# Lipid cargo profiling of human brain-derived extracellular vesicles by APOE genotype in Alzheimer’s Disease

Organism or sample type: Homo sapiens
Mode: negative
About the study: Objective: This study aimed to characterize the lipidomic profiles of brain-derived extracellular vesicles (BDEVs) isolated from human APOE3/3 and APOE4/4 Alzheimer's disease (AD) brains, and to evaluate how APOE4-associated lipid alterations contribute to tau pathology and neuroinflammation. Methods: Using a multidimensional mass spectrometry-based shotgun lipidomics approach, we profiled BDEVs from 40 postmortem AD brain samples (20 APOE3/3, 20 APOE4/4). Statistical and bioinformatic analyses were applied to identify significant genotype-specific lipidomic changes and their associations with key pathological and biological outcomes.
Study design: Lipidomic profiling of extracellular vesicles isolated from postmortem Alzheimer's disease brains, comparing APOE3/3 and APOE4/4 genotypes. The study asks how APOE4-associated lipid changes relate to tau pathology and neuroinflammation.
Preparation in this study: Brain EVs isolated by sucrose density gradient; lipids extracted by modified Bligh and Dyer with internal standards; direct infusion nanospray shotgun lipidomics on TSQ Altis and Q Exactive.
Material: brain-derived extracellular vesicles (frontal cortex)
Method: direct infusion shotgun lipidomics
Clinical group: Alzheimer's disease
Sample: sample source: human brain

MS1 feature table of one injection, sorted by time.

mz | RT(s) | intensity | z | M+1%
740.502 | 66 | 5.9e4 | - | -
558.285 | 66 | 5.6e4 | - | -
919.946 | 66 | 5.5e4 | - | -
620.948 | 66 | 7.4e4 | - | -
779.582 | 66 | 6.8e4 | - | -
559.278 | 66 | 6.8e4 | - | -
725.495 | 67 | 1.2e5 | - | -
555.338 | 67 | 1.0e5 | - | -
675.943 | 67 | 9.5e4 | - | -
904.953 | 67 | 8.9e4 | - | -
933.656 | 67 | 8.2e4 | - | -
970.881 | 67 | 8.0e4 | - | -
713.476 | 67 | 6.8e4 | - | -
677.443 | 67 | 6.4e4 | - | -
985.833 | 67 | 6.3e4 | - | -
746.516 | 67 | 6.1e4 | - | -
793.943 | 67 | 5.9e4 | - | -
794.936 | 67 | 5.8e4 | - | -
862.557 | 67 | 5.8e4 | - | -
600.882 | 68 | 1.0e5 | - | -
576.878 | 68 | 8.1e4 | - | -
931.522 | 68 | 8.1e4 | - | -
875.932 | 68 | 7.1e4 | - | -
722.974 | 68 | 6.2e4 | - | -
737.998 | 70 | 1.0e5 | - | -
736.990 | 70 | 8.9e4 | - | -
786.892 | 70 | 8.7e4 | - | -
689.418 | 70 | 8.6e4 | - | -
922.946 | 71 | 7.0e4 | - | -
846.553 | 71 | 6.8e4 | - | -
656.982 | 71 | 6.5e4 | - | -
884.541 | 71 | 1.2e5 | - | -
920.653 | 71 | 1.2e5 | - | -
676.968 | 71 | 1.2e5 | - | -
733.469 | 71 | 1.1e5 | - | -
589.462 | 71 | 1.1e5 | - | -
691.442 | 71 | 1.1e5 | - | -
581.426 | 71 | 9.8e4 | - | -
558.341 | 71 | 9.6e4 | - | -
575.446 | 71 | 9.5e4 | 2 | 75
673.484 | 71 | 9.5e4 | - | -
670.463 | 71 | 8.4e4 | - | -
762.524 | 71 | 8.4e4 | - | -
874.657 | 71 | 7.5e4 | - | -
678.947 | 71 | 7.4e4 | - | -
693.473 | 71 | 7.2e4 | - | -
763.555 | 71 | 7.1e4 | - | -
970.881 | 71 | 7.1e4 | - | -
653.303 | 71 | 7.1e4 | - | -
653.965 | 71 | 7.0e4 | - | -
617.493 | 71 | 6.6e4 | - | -
738.543 | 71 | 6.6e4 | - | -
952.789 | 71 | 6.6e4 | - | -
638.955 | 71 | 6.2e4 | - | -
697.492 | 71 | 6.1e4 | - | -
688.971 | 71 | 6.0e4 | - | -
611.401 | 71 | 5.8e4 | - | -
864.849 | 71 | 5.6e4 | - | -
736.489 | 72 | 1.2e5 | - | -
706.962 | 72 | 1.2e5 | - | -
937.945 | 72 | 9.9e4 | - | -
631.509 | 72 | 9.7e4 | - | -
565.369 | 72 | 9.4e4 | - | -
605.972 | 72 | 8.7e4 | - | -
629.356 | 72 | 7.6e4 | - | -
827.522 | 72 | 6.1e4 | - | -
576.361 | 72 | 6.0e4 | - | -
643.969 | 73 | 4.3e4 | - | -
838.897 | 73 | 4.0e4 | - | -
852.578 | 74 | 1.1e5 | - | -
719.453 | 74 | 8.7e4 | - | -
589.374 | 74 | 5.9e4 | - | -
822.951 | 74 | 5.3e4 | - | -
610.452 | 74 | 5.1e4 | - | -
796.563 | 74 | 5.1e4 | - | -
615.340 | 74 | 4.9e4 | - | -
890.936 | 74 | 4.8e4 | - | -
708.941 | 74 | 7.0e4 | - | -
822.933 | 74 | 5.9e4 | - | -
579.295 | 74 | 5.7e4 | - | -
634.883 | 74 | 5.7e4 | - | -
818.535 | 74 | 4.2e4 | - | -
577.961 | 74 | 3.9e4 | - | -
767.567 | 77 | 1.1e5 | - | -
794.936 | 77 | 6.7e4 | - | -
832.553 | 78 | 1.2e5 | - | -
816.534 | 78 | 1.2e5 | - | -
861.645 | 78 | 1.1e5 | - | -
751.550 | 78 | 1.1e5 | - | -
568.971 | 78 | 1.1e5 | - | -
613.397 | 78 | 1.0e5 | - | -
849.850 | 78 | 1.0e5 | - | -
753.959 | 78 | 8.1e4 | - | -
689.417 | 78 | 8.0e4 | - | -
555.338 | 78 | 8.0e4 | - | -
724.488 | 78 | 7.4e4 | 2 | 91
599.382 | 78 | 7.3e4 | - | -
891.646 | 78 | 7.2e4 | - | -
888.563 | 78 | 6.7e4 | - | -
622.979 | 78 | 5.8e4 | - | -
638.955 | 78 | 5.6e4 | - | -
611.400 | 78 | 5.5e4 | - | -
852.959 | 78 | 5.1e4 | - | -
564.377 | 78 | 4.6e4 | - | -
686.956 | 78 | 1.2e5 | - | -
837.551 | 78 | 1.2e5 | - | -
903.646 | 78 | 1.2e5 | - | -
742.864 | 78 | 1.2e5 | - | -
585.367 | 78 | 1.2e5 | - | -
680.959 | 78 | 1.1e5 | - | -
711.957 | 78 | 1.1e5 | - | -
593.311 | 78 | 1.0e5 | - | -
884.541 | 78 | 1.0e5 | - | -
661.386 | 78 | 1.0e5 | - | -
759.943 | 78 | 1.0e5 | - | -
602.367 | 78 | 9.6e4 | - | -
576.878 | 78 | 9.4e4 | - | -
808.934 | 78 | 9.2e4 | - | -
776.866 | 78 | 9.1e4 | - | -
740.503 | 78 | 9.0e4 | - | -
663.390 | 78 | 8.9e4 | - | -
775.938 | 78 | 8.9e4 | - | -
908.928 | 78 | 8.7e4 | - | -
927.940 | 78 | 8.6e4 | - | -
708.439 | 78 | 8.4e4 | - | -
572.356 | 78 | 7.9e4 | - | -
754.857 | 78 | 7.9e4 | - | -
728.944 | 78 | 7.5e4 | - | -
892.536 | 78 | 7.3e4 | - | -
675.462 | 78 | 7.1e4 | - | -
593.972 | 78 | 7.0e4 | - | -
630.962 | 78 | 7.0e4 | - | -
627.413 | 78 | 7.0e4 | - | -
642.870 | 78 | 6.6e4 | - | -
618.362 | 78 | 6.4e4 | - | -
829.636 | 78 | 6.3e4 | - | -
747.501 | 78 | 6.3e4 | - | -
604.953 | 78 | 6.3e4 | - | -
600.496 | 78 | 5.9e4 | - | -
635.397 | 78 | 5.7e4 | - | -
733.522 | 78 | 5.7e4 | - | -
985.832 | 78 | 5.7e4 | - | -
677.442 | 78 | 5.6e4 | - | -
738.543 | 78 | 5.5e4 | - | -
866.861 | 78 | 5.5e4 | - | -
691.950 | 78 | 5.4e4 | - | -
763.555 | 78 | 5.0e4 | - | -
690.481 | 78 | 4.9e4 | - | -
768.571 | 79 | 6.4e4 | - | -
713.476 | 79 | 6.0e4 | - | -
821.569 | 79 | 6.0e4 | - | -
558.285 | 79 | 5.5e4 | - | -
884.835 | 81 | 4.7e4 | - | -
820.515 | 81 | 4.2e4 | - | -
672.977 | 81 | 3.8e4 | - | -
847.648 | 81 | 1.2e5 | - | -
689.478 | 81 | 1.2e5 | - | -
603.515 | 81 | 1.2e5 | - | -
849.551 | 81 | 1.2e5 | - | -
826.518 | 81 | 1.2e5 | - | -
577.313 | 81 | 1.2e5 | - | -
767.545 | 81 | 1.0e5 | - | -
815.567 | 81 | 1.0e5 | - | -
558.342 | 81 | 9.5e4 | - | -
641.428 | 81 | 8.8e4 | - | -
968.948 | 81 | 8.7e4 | - | -
583.369 | 81 | 8.4e4 | - | -
836.582 | 81 | 8.3e4 | - | -
742.542 | 81 | 7.3e4 | - | -
578.276 | 81 | 7.3e4 | - | -
633.416 | 81 | 6.7e4 | - | -
793.944 | 81 | 6.5e4 | - | -
931.522 | 81 | 6.3e4 | - | -
659.406 | 81 | 6.0e4 | - | -
607.363 | 81 | 6.0e4 | - | -
842.594 | 81 | 5.9e4 | - | -
915.845 | 81 | 5.9e4 | - | -
769.963 | 81 | 5.8e4 | - | -
910.557 | 81 | 5.7e4 | - | -
864.652 | 81 | 5.6e4 | - | -
629.356 | 81 | 5.3e4 | - | -
573.506 | 81 | 5.0e4 | - | -
747.539 | 81 | 4.8e4 | - | -
694.943 | 81 | 4.6e4 | - | -
787.666 | 81 | 4.5e4 | - | -
971.946 | 81 | 4.4e4 | - | -
576.319 | 82 | 1.1e5 | - | -
794.571 | 82 | 7.3e4 | - | -
744.557 | 82 | 7.1e4 | - | -
848.640 | 82 | 7.0e4 | - | -
840.578 | 82 | 6.7e4 | - | -
630.962 | 82 | 6.2e4 | - | -
631.375 | 82 | 6.1e4 | - | -
888.941 | 82 | 3.7e4 | - | -
874.944 | 82 | 4.8e4 | - | -
736.507 | 82 | 4.1e4 | - | -
920.949 | 83 | 3.7e4 | - | -
786.049 | 85 | 2.4e4 | - | -
858.931 | 85 | 1.2e5 | - | -
986.920 | 85 | 1.2e5 | - | -
572.483 | 85 | 1.2e5 | - | -
816.534 | 85 | 1.1e5 | - | -
847.649 | 85 | 1.1e5 | - | -
609.457 | 85 | 1.1e5 | - | -
758.939 | 85 | 1.1e5 | - | -
676.968 | 85 | 1.0e5 | - | -
818.956 | 85 | 1.0e5 | - | -
688.952 | 85 | 1.0e5 | - | -
968.949 | 85 | 1.0e5 | - | -
581.426 | 85 | 9.9e4 | - | -
625.946 | 85 | 9.6e4 | - | -
722.956 | 85 | 9.4e4 | - | -
824.946 | 85 | 9.1e4 | - | -
844.566 | 85 | 8.7e4 | - | -
595.442 | 85 | 8.0e4 | - | -
908.928 | 85 | 7.6e4 | - | -
884.541 | 85 | 7.5e4 | - | -
786.891 | 85 | 7.1e4 | - | -
852.579 | 85 | 7.0e4 | - | -
575.949 | 85 | 6.9e4 | - | -
893.938 | 85 | 6.8e4 | - | -
679.509 | 85 | 6.6e4 | - | -
589.374 | 85 | 6.4e4 | - | -
840.939 | 85 | 6.3e4 | - | -
691.950 | 85 | 6.3e4 | - | -
556.951 | 85 | 5.8e4 | - | -
736.990 | 85 | 5.3e4 | - | -
552.977 | 85 | 5.1e4 | - | -
588.976 | 85 | 5.0e4 | - | -
737.860 | 85 | 5.0e4 | - | -
845.650 | 88 | 1.1e5 | - | -
840.576 | 88 | 9.9e4 | - | -
728.944 | 88 | 6.1e4 | - | -
861.552 | 89 | 8.4e4 | - | -
716.526 | 89 | 8.3e4 | - | -
605.384 | 89 | 7.9e4 | - | -
630.563 | 89 | 7.3e4 | - | -
954.931 | 89 | 6.7e4 | - | -
938.836 | 89 | 1.1e5 | - | -
661.385 | 89 | 1.1e5 | - | -
689.478 | 89 | 1.1e5 | - | -
655.444 | 89 | 1.0e5 | - | -
613.397 | 89 | 1.0e5 | - | -
740.964 | 89 | 1.0e5 | - | -
751.549 | 89 | 9.6e4 | - | -
819.494 | 89 | 9.3e4 | - | -
824.577 | 89 | 9.0e4 | - | -
786.816 | 89 | 8.9e4 | - | -
749.484 | 89 | 8.6e4 | - | -
808.935 | 89 | 8.6e4 | 1 | 74
742.541 | 89 | 8.2e4 | - | -
890.936 | 89 | 8.1e4 | - | -
689.417 | 89 | 8.0e4 | - | -
870.853 | 89 | 8.0e4 | - | -
737.998 | 89 | 7.6e4 | 1 | 66
760.561 | 89 | 7.4e4 | - | -
822.862 | 89 | 7.2e4 | - | -
619.384 | 89 | 7.1e4 | - | -
622.979 | 89 | 7.0e4 | - | -
854.956 | 89 | 7.0e4 | - | -
567.411 | 89 | 6.7e4 | - | -
821.569 | 89 | 6.6e4 | - | -
673.483 | 89 | 6.4e4 | - | -
786.889 | 89 | 6.4e4 | - | -
817.538 | 89 | 6.0e4 | - | -
768.571 | 89 | 5.7e4 | - | -
587.974 | 89 | 5.7e4 | - | -
827.522 | 89 | 5.6e4 | - | -
747.500 | 89 | 5.6e4 | - | -
866.861 | 89 | 5.6e4 | - | -
918.952 | 89 | 5.5e4 | - | -
867.598 | 89 | 5.3e4 | - | -
832.553 | 90 | 1.2e5 | - | -
726.504 | 90 | 1.2e5 | 2 | 59
593.311 | 90 | 1.2e5 | - | -
948.780 | 90 | 1.2e5 | - | -
740.945 | 90 | 1.2e5 | - | -
813.552 | 90 | 1.2e5 | - | -
793.602 | 90 | 1.2e5 | 1 | 59
587.869 | 90 | 1.2e5 | - | -
968.834 | 90 | 1.2e5 | - | -
702.855 | 90 | 1.1e5 | - | -
819.847 | 90 | 1.1e5 | - | -
555.337 | 90 | 1.1e5 | - | -
852.578 | 90 | 1.1e5 | - | -
719.453 | 90 | 1.0e5 | - | -
656.965 | 90 | 1.0e5 | - | -
663.390 | 90 | 1.0e5 | - | -
587.348 | 90 | 1.0e5 | - | -
581.426 | 90 | 1.0e5 | - | -
951.983 | 90 | 1.0e5 | - | -
629.493 | 90 | 1.0e5 | - | -
704.947 | 90 | 1.0e5 | - | -
761.519 | 90 | 9.9e4 | - | -
788.829 | 90 | 9.9e4 | - | -
558.341 | 90 | 9.9e4 | - | -
583.369 | 90 | 9.6e4 | - | -
718.513 | 90 | 9.6e4 | - | -
725.940 | 90 | 9.5e4 | - | -
694.888 | 90 | 9.3e4 | - | -
622.961 | 90 | 9.2e4 | - | -
759.943 | 90 | 9.2e4 | - | -
910.943 | 90 | 9.2e4 | - | -
609.306 | 90 | 9.1e4 | - | -
691.442 | 90 | 9.0e4 | - | -
602.367 | 90 | 9.0e4 | - | -
904.953 | 90 | 8.9e4 | - | -
672.883 | 90 | 8.9e4 | - | -
565.369 | 90 | 8.8e4 | - | -
586.440 | 90 | 8.8e4 | - | -
727.550 | 90 | 8.6e4 | - | -
856.933 | 90 | 8.5e4 | - | -
787.588 | 90 | 8.5e4 | - | -
874.657 | 90 | 8.3e4 | - | -
754.961 | 90 | 8.1e4 | - | -
560.456 | 90 | 8.1e4 | - | -
706.943 | 90 | 8.1e4 | - | -
572.964 | 90 | 8.0e4 | - | -
886.611 | 90 | 7.9e4 | - | -
903.846 | 90 | 7.9e4 | - | -
638.955 | 90 | 7.8e4 | - | -
693.418 | 90 | 7.8e4 | - | -
712.489 | 90 | 7.6e4 | - | -
575.446 | 90 | 7.5e4 | - | -
673.397 | 90 | 7.4e4 | - | -
704.498 | 90 | 7.4e4 | - | -
904.889 | 90 | 7.3e4 | - | -
772.954 | 90 | 7.2e4 | - | -
976.934 | 90 | 7.2e4 | - | -
611.400 | 90 | 7.2e4 | - | -
762.509 | 90 | 6.9e4 | - | -
697.491 | 90 | 6.9e4 | - | -
575.337 | 90 | 6.5e4 | - | -
913.585 | 90 | 6.3e4 | - | -
693.473 | 90 | 6.3e4 | - | -
794.936 | 90 | 5.9e4 | - | -
891.645 | 91 | 8.7e4 | - | -
652.970 | 91 | 7.0e4 | - | -
690.967 | 92 | 1.2e5 | - | -
576.878 | 92 | 9.7e4 | - | -
824.946 | 92 | 9.0e4 | - | -
733.522 | 92 | 6.7e4 | - | -
864.849 | 92 | 5.5e4 | - | -
837.950 | 92 | 1.2e5 | - | -
574.335 | 92 | 1.2e5 | - | -
677.405 | 92 | 1.1e5 | - | -
848.640 | 92 | 9.7e4 | - | -
556.970 | 92 | 9.5e4 | - | -
842.858 | 92 | 8.0e4 | - | -
788.947 | 92 | 7.3e4 | - | -
553.971 | 92 | 7.2e4 | - | -
790.961 | 92 | 7.1e4 | - | -
806.535 | 92 | 6.7e4 | - | -
829.636 | 92 | 6.4e4 | - | -
820.517 | 92 | 6.4e4 | - | -
856.953 | 92 | 6.3e4 | - | -
653.303 | 92 | 6.2e4 | - | -
605.972 | 92 | 6.0e4 | - | -
678.947 | 92 | 5.9e4 | - | -
708.941 | 92 | 5.9e4 | - | -
658.977 | 92 | 5.3e4 | - | -
691.949 | 92 | 5.1e4 | - | -
599.382 | 95 | 7.2e4 | - | -
690.482 | 95 | 4.6e4 | - | -
845.569 | 95 | 4.3e4 | - | -
652.971 | 95 | 5.6e4 | - | -
786.890 | 96 | 9.1e4 | - | -
836.582 | 96 | 8.1e4 | - | -
627.414 | 96 | 6.2e4 | - | -
822.532 | 96 | 6.2e4 | - | -
904.657 | 96 | 6.1e4 | - | -
705.490 | 96 | 4.5e4 | - | -
688.971 | 96 | 4.4e4 | - | -
645.390 | 96 | 1.2e5 | - | -
733.469 | 96 | 1.1e5 | - | -
893.624 | 96 | 1.1e5 | - | -
826.518 | 96 | 1.1e5 | - | -
737.496 | 96 | 1.1e5 | - | -
641.428 | 96 | 1.0e5 | - | -
725.496 | 96 | 1.0e5 | - | -
837.550 | 96 | 1.0e5 | - | -
747.539 | 96 | 8.8e4 | - | -
802.519 | 96 | 8.7e4 | - | -
708.439 | 96 | 8.6e4 | - | -
600.496 | 96 | 8.5e4 | - | -
918.951 | 96 | 7.8e4 | - | -
802.607 | 96 | 7.8e4 | - | -
615.340 | 96 | 7.4e4 | - | -
635.397 | 96 | 7.3e4 | - | -
713.476 | 96 | 7.3e4 | - | -
919.640 | 96 | 7.2e4 | - | -
630.562 | 96 | 7.0e4 | - | -
642.870 | 96 | 6.6e4 | - | -
618.362 | 96 | 5.8e4 | - | -
579.296 | 96 | 5.7e4 | - | -
573.505 | 96 | 5.5e4 | - | -
858.950 | 96 | 5.3e4 | - | -
607.363 | 96 | 4.9e4 | - | -
601.537 | 96 | 4.7e4 | - | -
620.948 | 97 | 8.3e4 | - | -
